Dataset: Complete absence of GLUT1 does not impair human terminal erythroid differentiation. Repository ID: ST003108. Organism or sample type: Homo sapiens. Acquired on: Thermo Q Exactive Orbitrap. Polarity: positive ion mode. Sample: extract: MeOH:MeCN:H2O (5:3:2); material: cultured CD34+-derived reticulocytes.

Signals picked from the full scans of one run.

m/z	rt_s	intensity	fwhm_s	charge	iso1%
844.6178	145	9.5e3	8	-	-
282.2788	145	8.9e3	3	-	-
752.5560	145	8.0e3	7	-	-
757.6208	145	7.8e3	6	-	-
686.2010	145	7.6e3	14	-	-
126.0915	145	7.2e3	7	-	-
130.0499	145	6.2e3	3	-	-
305.2682	146	1.6e5	2	1	21
327.2501	146	1.6e5	2	1	19
322.2948	146	1.1e5	2	-	-
350.3260	146	3.5e4	2	-	-
228.2320	146	3.4e4	3	-	-
208.8908	146	1.0e4	8	-	-
283.2240	146	9.2e4	2	-	-
261.2421	146	7.1e4	2	-	-
259.2053	146	3.0e4	2	-	-
454.2922	147	1.2e4	4	-	-
732.5490	147	1.0e4	5	-	-
164.1434	147	6.8e3	3	-	-
601.3727	147	2.4e5	2	1	41
323.1848	147	1.9e5	2	1	19
489.2477	147	1.2e5	2	-	-
747.4041	147	8.5e4	2	1	47
527.2995	147	8.3e4	2	1	35
163.1116	147	6.6e4	2	-	-
737.3755	147	6.5e4	2	1	38
107.0495	147	6.4e4	2	-	-
415.1743	147	5.7e4	2	-	-
433.1851	147	5.1e4	2	-	-
639.4247	147	5.1e4	2	-	-
558.3183	147	4.8e4	3	-	-
471.2372	147	3.8e4	2	-	-
379.2473	147	2.6e4	2	-	-
309.2031	147	1.7e4	2	-	-
580.3003	147	1.4e4	2	-	-
786.6534	147	1.4e4	42	-	-
118.0654	147	1.3e4	3	-	-
429.3724	147	7.0e3	3	-	-
677.4015	148	9.0e4	3	1	47
655.4195	148	8.2e4	2	1	38
251.0465	148	7.4e4	3	-	-
259.1690	148	7.3e4	4	1	22
466.2924	148	2.9e4	4	-	-
644.4934	148	2.7e4	4	-	-
688.5194	148	1.4e4	4	-	-
562.3263	148	4.7e4	7	1	39
643.3806	148	4.3e4	2	-	-
595.1363	148	1.9e4	2	-	-
684.5599	148	1.7e4	3	-	-
706.5930	148	9.3e3	35	-	-
72.0690	149	2.3e5	3	-	-
123.0792	149	7.2e4	6	-	-
600.4673	149	6.4e4	3	1	28
82.0533	149	5.6e4	3	-	-
68.0503	149	4.2e4	6	-	-
96.0562	149	3.9e4	7	-	-
630.1725	149	2.9e4	3	-	-
672.4459	149	2.7e4	2	-	-
635.1283	149	2.1e4	2	-	-
197.1032	149	1.6e4	6	-	-
117.0661	149	1.4e4	8	-	-
107.0608	149	1.4e4	9	-	-
115.0505	149	1.3e4	8	-	-
87.0559	149	1.2e4	3	-	-
797.5855	149	1.1e4	45	-	-
694.4641	149	1.0e4	6	-	-
632.1705	149	9.4e3	3	-	-
856.5652	149	6.8e3	10	-	-
113.0713	149	2.0e5	37	1	6
85.0767	149	1.9e5	6	-	-
179.0926	149	1.7e5	5	1	8
556.4413	149	1.3e5	3	1	26
163.0977	149	1.2e5	3	-	-
98.0718	149	8.8e4	6	-	-
122.0715	149	8.5e4	7	-	-
126.1027	149	8.3e4	5	-	-
112.0872	149	8.3e4	11	-	-
111.0920	149	8.1e4	7	-	-
87.0923	149	7.3e4	5	-	-
95.0609	149	5.0e4	6	-	-
110.0716	149	4.8e4	6	-	-
136.0869	149	4.6e4	5	-	-
97.0765	149	4.6e4	6	-	-
128.1183	149	3.9e4	8	-	-
137.0821	149	3.9e4	5	-	-
124.0507	149	3.5e4	5	-	-
153.1134	149	3.5e4	8	-	-
71.0612	149	3.4e4	6	-	-
138.0661	149	3.0e4	6	-	-
120.0558	149	2.8e4	7	-	-
74.0608	149	2.7e4	11	-	-
109.0764	149	2.7e4	10	-	-
113.1076	149	2.6e4	12	-	-
70.0660	149	2.6e4	9	-	-
161.0821	149	2.6e4	4	-	-
138.1025	149	2.3e4	8	-	-
96.0687	149	2.2e4	8	-	-
155.1290	149	1.9e4	12	-	-
830.5504	149	1.9e4	18	1	48
135.0790	149	1.8e4	8	-	-
175.0979	149	1.6e4	6	-	-
112.0509	149	1.6e4	7	-	-
150.1025	149	1.5e4	9	-	-
76.0401	149	1.5e4	7	-	-
123.0554	149	1.5e4	7	-	-
561.3959	149	1.4e4	3	-	-
108.0560	149	1.4e4	10	-	-
167.1290	149	1.3e4	9	-	-
125.1074	149	1.3e4	10	-	-
111.0556	149	1.3e4	8	-	-
194.1399	149	1.2e4	4	-	-
160.0742	149	1.2e4	8	-	-
169.1447	149	1.1e4	8	-	-
131.5335	149	1.1e4	3	-	-
101.1078	149	1.0e4	8	-	-
127.0867	149	1.0e4	32	-	-
84.0451	149	9.9e3	9	-	-
638.2147	149	9.8e3	11	-	-
177.0770	149	7.9e3	6	-	-
716.4461	149	7.8e3	3	-	-
79.0299	149	7.7e3	5	-	-
115.0869	149	7.5e3	6	-	-
512.4151	150	2.1e5	3	1	30
398.2320	150	5.3e4	2	-	-
430.2466	150	4.8e4	2	-	-
480.3079	150	3.9e4	4	-	-
517.3705	150	2.9e4	2	-	-
401.3408	150	2.5e4	4	-	-
148.0868	150	2.4e4	10	-	-
152.0817	150	2.0e4	5	-	-
695.4142	150	1.9e4	2	-	-
149.0821	150	1.6e4	9	-	-
224.1279	150	1.4e4	44	-	-
134.0712	150	1.3e4	6	-	-
154.0974	150	1.2e4	9	-	-
165.0771	150	1.1e4	6	-	-
152.1181	150	1.1e4	8	-	-
135.0665	150	1.0e4	16	-	-
177.1133	150	1.0e4	7	-	-
114.1029	150	9.0e3	8	-	-
859.5866	150	7.1e3	9	-	-
601.3521	150	1.3e5	2	1	34
561.3599	150	1.0e5	2	1	37
473.3444	150	6.6e4	3	1	25
505.2970	150	4.2e4	2	-	-
407.3360	150	2.5e4	3	-	-
452.3939	150	2.4e4	4	-	-
496.4199	150	1.9e4	4	-	-
239.1486	150	1.8e4	4	-	-
222.1123	150	1.2e4	39	-	-
200.0930	150	7.3e3	3	-	-
429.3181	151	1.8e5	3	1	24
195.1226	151	5.5e4	3	-	-
104.1074	151	2.2e4	17	-	-
415.3200	151	1.6e4	2	-	-
130.0863	151	5.9e3	3	-	-
385.2918	151	1.3e5	4	1	20
363.3099	151	1.3e5	3	1	19
151.0963	151	8.7e4	3	-	-
408.3678	151	3.5e4	4	-	-
544.3393	151	2.5e4	4	1	29
538.3131	151	1.7e4	4	-	-
739.5087	151	1.3e4	15	-	-
566.3210	151	1.1e4	3	-	-
682.3269	151	9.5e3	9	-	-
341.2657	152	1.3e5	3	1	19
336.3104	152	1.1e5	3	1	21
319.2838	152	6.0e4	5	1	25
711.4072	152	4.1e4	2	-	-
364.3415	152	3.7e4	3	-	-
614.3396	152	3.4e4	11	1	28
604.3107	152	2.8e4	10	-	-
72.0452	152	2.4e4	6	-	-
121.0636	152	2.3e4	8	-	-
107.0706	152	1.9e4	3	-	-
84.0563	152	1.3e4	8	-	-
86.0607	152	1.1e4	40	-	-
824.5556	152	1.1e4	12	-	-
320.3155	152	1.0e4	2	-	-
139.0737	152	8.0e3	4	-	-
748.5264	152	7.3e3	24	-	-
129.1023	152	6.0e3	5	-	-
336.3256	153	6.2e4	3	-	-
376.3181	153	4.1e4	2	-	-
508.3027	153	1.5e4	3	-	-
596.5086	153	1.4e4	3	-	-
646.2775	153	1.1e4	11	-	-
312.3256	153	9.8e3	3	-	-
790.6203	153	9.2e3	42	-	-
809.6479	153	8.9e3	36	-	-
109.1015	153	7.3e3	2	-	-
403.2410	153	6.5e3	5	-	-
130.0499	153	6.1e3	7	-	-
119.0898	153	9.0e3	47	-	-
606.3090	154	7.2e3	9	-	-
454.2921	154	1.1e5	5	1	23
552.3288	154	4.6e4	4	1	37
476.2742	154	3.7e4	5	1	25
738.5055	154	2.4e4	13	-	-
574.3104	154	1.8e4	4	-	-
383.3302	154	1.4e4	6	-	-
144.1019	154	6.2e3	9	-	-
498.2561	155	1.2e4	5	-	-
297.2396	155	8.1e4	3	1	16
275.2577	155	6.8e4	3	-	-
352.3205	155	2.7e4	3	-	-
374.3024	155	2.6e4	3	-	-
292.2840	155	1.5e4	2	-	-
578.3446	156	1.9e4	3	-	-
311.1260	156	1.6e4	8	-	-
767.5739	156	9.6e3	3	-	-
837.6815	156	9.2e3	26	-	-
757.6207	156	8.2e3	27	-	-
835.6623	156	7.6e3	24	-	-
890.5396	156	7.5e3	4	-	-
793.5914	156	7.4e3	5	-	-
814.6290	156	7.2e3	5	-	-
640.1922	156	7.1e3	4	-	-
267.1562	156	6.6e3	5	-	-
629.1944	156	6.3e3	3	-	-
803.5740	156	6.2e3	5	-	-
868.5292	156	5.5e3	3	-	-
282.1359	156	8.0e4	3	2	44
73.0656	156	6.6e4	2	-	-
563.2646	156	4.8e4	4	1	38
702.5416	156	2.8e4	44	-	-
552.4822	156	1.4e4	2	-	-
605.3140	156	9.1e3	10	-	-
481.1571	156	7.1e3	5	-	-
135.1168	156	6.1e3	3	-	-
798.5942	156	6.1e3	4	-	-
300.2893	157	2.3e4	2	-	-
835.5993	157	8.9e3	11	-	-
185.1145	157	7.7e3	26	-	-
453.3181	157	1.0e5	3	1	25
614.4829	157	6.0e4	4	1	39
480.3079	157	3.8e4	5	1	34
658.5092	157	3.5e4	3	1	32
413.3252	157	2.3e4	3	-	-
502.2904	157	1.8e4	6	-	-
572.3345	157	9.8e3	3	-	-
814.6853	157	8.2e3	31	-	-
619.4381	157	8.2e3	3	-	-
200.2007	157	7.5e3	6	-	-
570.4569	158	1.1e5	3	1	34
390.3128	158	2.9e4	3	-	-
575.4123	158	1.4e4	3	-	-
383.3668	158	6.8e3	6	-	-
794.5676	158	6.5e3	5	-	-
601.4859	158	5.9e3	4	-	-
81.0455	158	1.6e5	5	-	-
412.2947	158	2.1e4	3	-	-
508.4567	158	1.0e4	3	-	-
96.0687	158	9.0e3	3	-	-
117.0661	158	6.8e3	4	-	-
526.4308	159	1.8e5	4	1	28
326.3049	159	4.3e4	2	-	-
531.3863	159	2.1e4	3	-	-
348.2869	159	2.1e4	2	-	-
671.6133	159	5.3e3	5	-	-
487.3600	159	5.8e4	4	1	29
101.1078	159	8.1e3	4	-	-
800.5480	159	5.5e3	7	-	-
443.3337	160	1.8e5	4	1	26
377.3257	160	1.4e5	3	1	21
195.1226	160	6.0e4	3	-	-
422.3834	160	4.0e4	3	-	-
400.3110	160	3.9e4	3	-	-
421.3516	160	1.8e4	3	-	-
466.4099	160	1.7e4	3	-	-
510.4358	160	1.1e4	3	-	-
232.8964	160	1.1e4	27	-	-
520.3389	160	1.9e4	4	-	-
239.1485	160	1.6e4	3	-	-
544.3392	160	1.6e4	6	-	-
425.2868	160	1.4e4	2	-	-
464.4304	160	8.4e3	2	-	-
82.0488	160	7.3e3	4	-	-
151.0964	161	1.4e5	3	-	-
378.3572	161	5.4e4	4	1	24
107.0707	161	2.9e4	4	-	-
110.5220	161	2.0e4	12	-	-
334.3309	161	1.5e4	4	-	-
261.0877	161	1.5e4	44	-	-
89.0603	161	1.1e4	2	-	-
130.0863	161	7.6e3	30	-	-
399.3076	161	1.8e5	3	-	-
519.1383	161	1.7e5	2	1	49
69.0456	161	1.6e5	38	-	-
297.0820	161	1.1e5	3	-	-
311.2552	161	9.0e4	4	1	17
248.0586	161	7.8e4	2	-	-
216.9225	161	7.8e4	29	-	-
281.0512	161	6.8e4	2	-	-
224.0629	161	6.5e4	2	-	-
445.1193	161	5.8e4	2	1	28
315.0925	161	4.3e4	2	-	-
149.0448	161	3.7e4	2	-	-
182.9617	161	3.6e4	42	-	-
375.0944	161	3.1e4	1	-	-
322.0771	161	2.7e4	3	-	-
308.0253	161	2.7e4	2	-	-
207.0324	161	2.2e4	2	-	-
298.0818	161	1.9e4	3	-	-
408.3311	161	1.8e4	2	-	-
423.3864	161	1.6e4	2	-	-
299.0787	161	1.4e4	4	-	-
617.0896	161	1.1e4	2	-	-
536.3340	161	1.1e4	2	-	-
299.0614	161	9.5e3	2	-	-
106.9510	161	9.4e3	24	-	-
111.5221	161	7.9e3	10	-	-
824.6471	161	7.7e3	27	-	-
164.1434	161	7.4e3	19	-	-
753.5878	161	6.6e3	9	-	-
602.3417	161	6.4e3	2	-	-
355.2814	162	2.0e5	4	1	22
350.3260	162	1.9e5	4	1	20
333.2994	162	9.2e4	4	1	21
184.8888	162	3.1e4	29	-	-
580.3601	162	2.5e4	3	-	-
218.9196	162	2.4e4	29	-	-
289.2733	162	1.8e4	12	-	-
382.2713	162	1.8e4	21	1	29
532.3397	162	1.6e4	3	-	-
224.9879	162	1.1e4	37	-	-
99.0141	162	7.6e3	10	-	-
803.5750	162	6.2e3	16	-	-
283.0696	162	6.0e3	18	-	-
730.4881	163	2.2e4	2	-	-
735.4433	163	2.2e4	2	-	-
340.3570	163	1.8e4	4	-	-
364.3053	163	1.8e4	2	-	-
132.9872	163	7.7e3	23	-	-
241.2034	163	7.1e3	6	-	-
438.2973	163	2.2e4	5	1	27
460.2793	163	8.0e3	4	-	-
431.3515	164	1.7e4	5	-	-
562.3497	164	1.0e4	5	-	-
796.0747	164	7.8e3	5	-	-
776.5544	164	7.7e3	13	-	-
767.5741	164	6.7e3	4	-	-
793.5905	164	6.4e3	5	-	-
221.9937	164	6.2e3	9	-	-
420.4041	164	5.9e3	2	-	-
353.2658	164	2.2e4	2	-	-
354.3360	164	1.1e4	3	-	-
178.9905	165	1.9e4	43	-	-
453.3335	165	1.1e4	5	-	-
376.3180	165	8.6e3	2	-	-
207.0174	165	8.5e3	30	-	-
429.3723	165	7.1e3	3	-	-
200.9721	165	1.2e4	34	-	-
835.6623	165	8.2e3	20	-	-
486.1127	165	6.8e3	11	-	-
727.5716	165	6.7e3	18	-	-
825.5567	165	6.4e3	6	-	-
769.5546	165	5.0e3	5	-	-
730.5714	165	4.9e3	6	-	-
117.1389	165	4.8e3	4	-	-
256.2632	166	1.3e5	3	1	17
464.3131	166	3.6e4	5	1	26
780.5882	166	3.3e4	45	1	51
663.4528	166	1.3e4	12	-	-
486.2950	166	1.2e4	5	-	-
242.8473	166	1.1e4	27	-	-
709.5141	166	8.1e3	7	-	-
686.4373	166	7.4e3	6	-	-
130.5334	166	7.4e3	8	-	-
629.1941	166	7.0e3	9	-	-
845.6199	166	6.0e3	3	-	-
775.6029	166	5.9e3	9	-	-
756.5860	166	5.8e3	6	-	-
815.6976	166	5.0e3	8	-	-
666.6022	166	4.8e3	3	-	-
81.0455	166	8.2e4	2	-	-
560.5007	166	6.0e4	8	1	37
520.5083	166	2.1e4	7	-	-
407.3517	166	1.5e4	3	-	-
685.4348	166	1.0e4	12	-	-
99.0142	166	8.6e3	21	-	-
552.1962	166	7.3e3	2	-	-
671.6130	166	6.8e3	7	-	-
148.0967	166	6.3e3	27	-	-
890.5383	166	5.6e3	5	-	-
115.5740	166	5.6e3	4	-	-
157.0835	166	5.5e3	4	-	-
212.0528	166	5.2e3	7	-	-
128.1071	166	5.2e3	4	-	-
223.9881	167	1.0e5	42	-	-
461.3231	167	1.9e4	2	-	-
277.9098	167	8.5e3	27	-	-
736.5761	167	6.8e3	13	-	-
672.5246	167	6.6e3	3	-	-
908.5084	167	6.4e3	23	-	-
800.5479	167	5.5e3	11	-	-
538.5188	167	5.4e4	8	1	38
628.4990	167	2.1e4	4	1	39
548.3342	167	1.2e4	4	-	-
648.6279	167	1.2e4	33	-	-
